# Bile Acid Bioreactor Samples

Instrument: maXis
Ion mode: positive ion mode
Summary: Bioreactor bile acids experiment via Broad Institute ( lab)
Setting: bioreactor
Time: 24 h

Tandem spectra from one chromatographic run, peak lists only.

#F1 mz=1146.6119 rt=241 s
230.113,6
244.144,5
286.157,8
366.242,5
428.220,7
594.326,23
595.316,7
1109.381,6
1142.584,5
1146.620,100

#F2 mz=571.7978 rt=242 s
118.086,14
171.149,81
199.109,27
199.144,54
227.103,44
230.115,16
344.181,100
345.183,16
474.746,41
475.246,28

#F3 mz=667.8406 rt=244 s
171.153,6
229.155,6
230.113,14
231.122,6
244.132,15
245.113,26
341.181,19
473.277,100
474.282,9
622.042,7

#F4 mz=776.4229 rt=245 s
230.111,11
245.114,100
246.117,14
331.157,12
373.175,8
583.322,12
707.402,12
708.407,10
725.417,36
726.420,13

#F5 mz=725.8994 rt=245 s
229.152,11
230.113,13
242.151,5
244.130,6
245.113,100
246.116,9
395.266,7
508.268,5
583.331,7
624.369,20

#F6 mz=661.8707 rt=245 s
116.069,5
229.155,6
242.153,5
244.130,4
245.114,100
246.116,18
397.245,11
496.312,9
583.325,12
584.328,4

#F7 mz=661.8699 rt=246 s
101.070,3
242.150,3
245.114,100
246.117,13
397.246,6
455.265,4
496.311,11
583.325,11
584.326,5

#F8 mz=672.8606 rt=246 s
229.156,6
245.113,100
246.119,17
298.174,12
397.243,21
455.263,5
473.275,33
474.279,11
496.305,11
583.325,10

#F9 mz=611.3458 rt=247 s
169.133,7
197.127,9
201.124,12
209.090,6
245.114,100
246.120,12
296.195,11
395.269,8
455.268,7
583.324,11

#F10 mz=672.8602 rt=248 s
229.156,16
245.113,78
298.177,17
342.177,6
397.243,7
398.253,9
473.274,100
474.275,30
496.311,7
583.319,9

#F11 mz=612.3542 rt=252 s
171.150,28
199.108,23
199.144,100
200.144,14
227.104,35
245.115,30
298.212,14
344.182,78
583.324,31
584.327,15

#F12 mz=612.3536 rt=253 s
171.152,37
199.107,37
199.143,86
227.101,43
245.111,38
298.212,28
344.179,100
345.186,34
455.260,27
583.322,65
